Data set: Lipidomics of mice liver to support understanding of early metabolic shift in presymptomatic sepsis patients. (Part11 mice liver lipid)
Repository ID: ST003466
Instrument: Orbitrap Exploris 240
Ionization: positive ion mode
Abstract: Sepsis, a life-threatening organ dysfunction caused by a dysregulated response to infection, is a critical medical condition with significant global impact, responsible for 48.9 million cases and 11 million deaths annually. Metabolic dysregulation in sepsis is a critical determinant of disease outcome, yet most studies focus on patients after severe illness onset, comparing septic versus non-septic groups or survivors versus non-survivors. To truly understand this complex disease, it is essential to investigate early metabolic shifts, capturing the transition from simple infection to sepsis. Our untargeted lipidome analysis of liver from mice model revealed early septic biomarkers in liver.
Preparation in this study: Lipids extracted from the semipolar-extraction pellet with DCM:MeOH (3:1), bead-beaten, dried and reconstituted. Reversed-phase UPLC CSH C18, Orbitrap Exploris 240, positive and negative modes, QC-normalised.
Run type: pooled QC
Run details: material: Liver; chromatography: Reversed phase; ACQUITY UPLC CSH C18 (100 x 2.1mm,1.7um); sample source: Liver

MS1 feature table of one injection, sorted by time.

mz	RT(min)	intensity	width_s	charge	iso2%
933.127	5.41	1.1e6	7	1	80
578.127	5.41	8.8e5	5	-	-
579.126	5.41	7.5e5	4	-	-
268.979	5.41	6.8e5	4	-	-
820.281	5.41	6.0e5	7	1	-
655.220	5.41	5.8e5	5	1	-
696.257	5.41	5.6e5	5	-	-
672.337	5.41	5.4e5	3	-	-
684.455	5.41	4.7e5	4	-	-
610.182	5.41	4.3e5	5	-	-
704.523	5.41	4.2e5	12	-	-
676.198	5.41	3.9e5	6	-	-
804.265	5.42	2.6e6	18	1	55
691.172	5.42	1.9e6	5	1	49
797.162	5.42	8.1e5	6	1	-
225.043	5.42	4.3e5	7	-	-
227.449	5.42	3.8e5	7	-	-
819.281	5.43	7.1e5	12	-	-
675.199	5.43	5.0e5	5	-	-
808.262	5.43	4.5e5	6	-	-
938.212	5.43	4.4e5	6	1	-
834.526	5.43	4.3e5	7	-	-
1000.267	5.45	9.8e5	6	1	92
596.222	5.45	4.4e5	15	-	-
744.260	5.47	1.0e6	32	1	54
557.457	5.50	4.9e5	5	1	-
630.546	5.50	4.7e5	4	-	-
1000.195	5.51	5.6e5	5	1	78
859.533	5.52	1.8e6	5	1	17
881.515	5.52	1.4e6	6	1	13
972.164	5.52	1.2e6	6	1	78
599.503	5.52	1.2e6	6	1	13
897.481	5.52	8.1e5	6	1	-
818.241	5.53	5.1e6	6	1	65
783.110	5.53	4.2e6	6	1	64
754.538	5.53	3.0e6	7	1	14
745.154	5.53	2.6e6	5	1	61
741.195	5.53	2.4e6	5	1	51
832.295	5.53	1.7e6	11	1	59
517.903	5.53	1.0e6	5	2	-
727.143	5.53	7.4e5	5	1	50
1028.226	5.53	5.3e5	7	1	82
767.136	5.54	4.8e6	6	1	57
788.197	5.54	7.6e5	6	-	-
789.197	5.54	6.6e5	6	-	-
897.167	5.55	3.7e5	8	1	53
781.187	5.56	4.1e5	11	-	-
896.166	5.56	3.5e5	10	-	-
768.555	5.60	5.5e5	10	1	-
788.269	5.61	2.3e6	6	1	52
738.507	5.61	2.2e6	6	1	12
926.252	5.62	1.6e6	7	1	80
759.204	5.64	5.5e5	5	1	49
640.232	5.64	5.0e5	7	-	-
612.200	5.65	5.4e6	7	1	39
933.126	5.65	1.9e6	7	1	79
917.149	5.65	1.5e6	6	1	92
774.564	5.65	8.2e5	7	1	-
672.165	5.65	6.6e5	10	1	-
1000.267	5.65	5.2e5	9	-	-
968.260	5.66	5.2e6	7	1	77
954.243	5.66	3.4e6	6	1	66
1002.266	5.66	6.0e5	5	-	-
1001.268	5.66	5.7e5	5	-	-
914.523	5.66	5.0e5	7	1	-
641.232	5.66	3.8e5	7	1	33
877.160	5.67	1.6e6	6	1	60
939.211	5.67	5.9e5	7	-	-
868.525	5.67	5.0e5	7	1	-
938.212	5.67	4.9e5	8	-	-
698.500	5.68	6.1e5	6	-	-
902.575	5.69	4.4e6	6	1	19
885.549	5.69	1.0e6	5	1	-
754.563	5.69	5.3e5	5	-	-
923.499	5.69	5.3e5	6	1	-
852.555	5.71	3.7e6	7	1	-
784.515	5.71	2.5e6	6	1	17
835.533	5.71	8.2e5	6	-	-
625.519	5.71	7.8e5	6	1	-
907.531	5.71	7.5e5	7	1	-
699.502	5.71	4.8e5	4	-	-
371.241	5.71	4.4e5	8	-	-
802.535	5.72	1.1e6	5	1	-
812.524	5.72	8.2e5	7	1	-
575.503	5.72	6.1e5	5	-	-
733.548	5.72	4.5e5	11	-	-
203.081	5.72	4.4e5	10	-	-
744.196	5.72	4.2e5	5	-	-
742.537	5.72	3.9e5	6	-	-
818.240	5.72	3.8e5	5	-	-
714.214	5.73	5.4e6	7	1	53
671.156	5.73	9.2e5	8	-	-
857.514	5.73	4.1e5	5	-	-
712.198	5.73	4.1e5	7	-	-
793.212	5.73	3.8e5	5	1	-
878.248	5.74	1.3e6	6	1	86
687.122	5.74	9.7e5	5	-	-
299.062	5.74	7.7e5	7	-	-
835.296	5.74	5.2e5	5	-	-
836.537	5.74	3.7e5	6	-	-
865.232	5.75	4.3e6	5	1	44
801.161	5.75	1.9e6	5	-	-
802.163	5.75	1.7e6	5	-	-
803.160	5.75	1.6e6	5	1	19
857.129	5.75	1.1e6	5	1	63
728.230	5.75	9.7e5	8	1	-
670.157	5.75	9.0e5	10	-	-
752.521	5.75	5.7e5	7	1	-
820.281	5.75	5.5e5	7	-	-
822.148	5.75	4.9e5	5	-	-
823.147	5.75	4.2e5	6	1	-
864.231	5.76	4.8e6	5	-	-
841.154	5.76	8.6e5	5	1	52
892.262	5.76	4.7e5	7	1	80
988.215	5.76	3.6e5	7	-	-
669.156	5.79	1.5e6	8	-	-
910.219	5.80	9.3e5	12	1	-
938.210	5.80	6.7e5	7	-	-
707.112	5.80	6.2e5	9	1	64
954.244	5.83	3.7e6	7	1	74
933.127	5.83	2.9e6	7	1	78
917.150	5.83	2.0e6	7	1	82
788.269	5.83	1.4e6	6	1	61
877.160	5.83	1.2e6	7	1	86
810.528	5.83	5.0e5	10	-	-
850.252	5.83	4.6e5	5	1	63
939.211	5.84	7.6e5	7	-	-
689.560	5.85	1.0e6	7	1	-
445.120	5.86	2.6e6	7	1	25
668.263	5.86	1.3e6	6	1	-
355.070	5.86	1.3e6	6	1	-
647.144	5.86	1.2e6	5	1	43
627.148	5.86	8.7e5	5	-	-
519.138	5.86	7.2e5	7	1	27
652.232	5.86	3.5e5	5	-	-
804.265	5.87	2.2e6	5	1	71
224.128	5.87	1.0e6	76	-	-
640.232	5.87	7.6e5	5	1	42
627.162	5.87	5.5e5	6	-	-
653.230	5.87	4.5e5	5	-	-
832.294	5.88	1.2e6	6	1	75
743.194	5.88	5.2e5	7	-	-
781.188	5.88	4.2e5	6	1	60
601.518	5.88	3.6e5	7	1	-
878.574	5.89	1.6e6	7	1	17
741.195	5.89	1.0e6	7	-	-
797.163	5.89	5.0e5	6	1	55
861.550	5.90	4.1e5	7	1	-
517.902	5.90	3.9e5	7	2	-
792.553	5.91	5.4e6	7	1	15
788.197	5.95	5.2e5	5	1	-
783.110	5.96	3.4e6	6	1	66
745.154	5.96	1.3e6	6	-	-
746.154	5.96	1.0e6	6	-	-
747.152	5.96	8.7e5	6	1	29
926.251	5.96	8.0e5	7	-	-
840.507	5.96	6.4e5	7	1	19
804.226	5.97	3.4e6	6	1	56
778.535	5.97	3.0e6	13	1	-
818.241	5.97	2.0e6	6	1	61
767.135	5.97	1.5e6	7	1	74
698.274	5.99	6.0e5	6	1	32
577.127	5.99	4.3e5	6	-	-
756.482	6.00	4.8e5	5	-	-
972.163	6.01	1.0e6	7	1	88
1029.228	6.01	3.6e5	5	1	68
1000.267	6.02	5.9e5	8	1	-
1000.195	6.02	4.2e5	6	-	-
1001.196	6.03	4.4e5	5	1	70
744.260	6.04	1.5e6	5	-	-
300.145	6.04	4.7e5	69	-	-
828.552	6.06	4.1e6	7	1	-
723.143	6.06	3.6e6	5	1	44
730.245	6.06	2.9e6	4	1	60
856.585	6.06	1.8e6	9	1	-
844.526	6.06	9.6e5	5	-	-
810.503	6.06	7.0e5	4	1	-
746.261	6.06	6.8e5	7	1	-
669.155	6.07	5.8e5	3	-	-
564.075	6.07	4.7e5	3	-	-
802.536	6.08	1.5e6	8	1	-
745.261	6.08	8.5e5	16	-	-
818.568	6.10	2.5e6	9	1	-
876.265	6.12	3.7e6	7	-	-
820.207	6.12	3.4e6	6	-	-
866.265	6.12	2.9e6	9	1	-
902.263	6.12	2.5e6	7	-	-
738.507	6.13	5.3e6	7	1	-
891.276	6.13	4.9e6	8	-	-
851.390	6.13	4.6e6	8	-	-
835.230	6.13	2.7e6	7	-	-
832.583	6.13	2.4e6	10	-	-
227.450	6.13	2.4e6	6	-	-
281.051	6.13	2.1e6	7	-	-
213.315	6.13	2.1e6	6	-	-
212.809	6.13	2.1e6	7	-	-
901.261	6.13	2.0e6	8	-	-
415.037	6.13	1.8e6	6	-	-
212.566	6.14	4.7e6	7	-	-
308.026	6.14	3.8e6	7	-	-
